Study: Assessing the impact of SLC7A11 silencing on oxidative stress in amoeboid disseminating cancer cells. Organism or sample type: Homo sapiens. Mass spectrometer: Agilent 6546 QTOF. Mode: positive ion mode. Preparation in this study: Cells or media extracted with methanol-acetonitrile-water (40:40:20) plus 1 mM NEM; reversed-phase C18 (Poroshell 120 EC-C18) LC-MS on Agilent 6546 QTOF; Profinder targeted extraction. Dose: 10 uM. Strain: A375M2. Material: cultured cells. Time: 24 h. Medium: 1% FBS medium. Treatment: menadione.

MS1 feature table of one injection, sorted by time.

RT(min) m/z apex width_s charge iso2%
7.39 153.065 1.2e4 17 - -
7.39 231.132 1.1e4 16 - -
7.39 454.238 9.2e3 5 - -
7.39 278.145 8.3e3 12 - -
7.39 101.070 7.3e3 16 - -
7.39 174.075 7.1e3 15 - -
7.39 354.125 7.0e3 6 - -
7.39 158.080 6.0e3 17 - -
7.39 259.127 5.8e3 11 - -
7.39 146.080 5.7e3 16 - -
7.41 196.124 3.0e4 8 - -
7.41 142.085 3.0e4 13 - -
7.41 153.101 2.3e4 13 - -
7.41 555.158 2.1e4 9 1 -
7.41 277.137 2.0e4 8 - -
7.41 201.077 1.6e4 19 - -
7.41 731.120 1.6e4 7 1 -
7.41 249.068 1.3e4 10 - -
7.41 213.085 1.0e4 7 - -
7.41 108.044 8.6e3 15 - -
7.41 256.111 7.9e3 13 - -
7.41 511.131 7.5e3 8 - -
7.41 125.070 7.4e3 16 - -
7.41 122.059 7.1e3 13 - -
7.41 410.274 6.7e3 4 - -
7.41 160.022 6.5e3 19 - -
7.41 318.073 5.6e3 5 - -
7.41 551.161 5.3e3 11 - -
7.41 190.070 5.3e3 9 - -
7.42 213.122 3.2e4 12 1 -
7.42 273.142 2.2e4 10 1 -
7.42 186.075 1.7e4 9 - -
7.42 182.043 1.1e4 8 - -
7.42 249.053 9.2e3 14 - -
7.42 566.842 8.9e3 50 3 -
7.42 535.197 7.3e3 12 - -
7.42 143.088 6.9e3 16 - -
7.42 567.191 6.8e3 7 - -
7.42 957.055 6.2e3 5 - -
7.42 472.040 5.1e3 14 - -
7.44 305.132 1.2e4 10 1 -
7.44 374.912 1.1e4 23 - -
7.44 442.238 8.5e3 6 - -
7.44 182.108 7.0e3 6 - -
7.44 973.024 6.0e3 6 - -
7.44 454.179 5.6e3 5 - -
7.44 525.189 5.2e3 10 - -
7.46 285.080 2.6e4 12 1 -
7.46 109.004 1.9e4 6 - -
7.46 214.926 1.2e4 15 - -
7.46 279.065 7.3e3 10 - -
7.47 182.056 1.3e4 7 - -
7.47 159.064 1.1e4 14 - -
7.47 262.163 1.0e4 10 - -
7.47 219.140 9.5e3 15 - -
7.47 194.101 8.5e3 7 - -
7.47 589.279 6.6e3 5 - -
7.49 127.061 1.7e4 14 - -
7.51 455.026 1.0e4 12 - -
7.51 401.200 7.8e3 11 - -
7.52 269.055 2.9e4 15 - -
7.52 376.145 2.0e4 7 1 -
7.52 296.119 1.1e4 7 - -
7.52 279.071 9.2e3 13 - -
7.52 684.957 8.6e3 22 - -
7.52 354.163 8.2e3 8 - -
7.52 257.100 7.8e3 6 - -
7.52 285.020 7.4e3 9 - -
7.52 291.036 6.3e3 21 - -
7.52 727.125 5.7e3 10 - -
7.54 255.106 3.2e4 7 - -
7.54 583.152 2.9e4 7 - -
7.54 662.978 2.3e4 15 1 -
7.54 759.114 1.7e4 7 1 -
7.54 471.038 1.6e4 15 - -
7.54 493.030 1.2e4 16 - -
7.54 210.104 9.2e3 9 - -
7.54 781.093 9.1e3 7 - -
7.54 460.983 8.3e3 13 - -
7.54 567.176 8.1e3 6 - -
7.54 136.038 6.6e3 17 - -
7.54 557.118 6.1e3 7 - -
7.54 324.114 5.6e3 8 - -
7.54 197.988 5.4e3 13 - -
7.54 530.979 5.3e3 23 - -
7.56 313.081 2.5e4 9 1 -
7.56 169.132 2.4e4 17 - -
7.56 352.109 2.1e4 8 1 -
7.56 508.996 1.7e4 22 1 -
7.56 524.963 1.2e4 14 - -
7.56 148.059 9.5e3 10 - -
7.56 186.057 8.2e3 14 - -
7.56 262.114 6.8e3 7 - -
7.56 589.167 6.5e3 6 - -
7.56 797.061 6.5e3 13 - -
7.56 473.028 5.7e3 20 - -
7.56 605.131 5.6e3 6 - -
7.56 265.127 5.3e3 9 - -
7.57 243.132 1.4e4 12 - -
7.57 271.211 1.3e4 6 - -
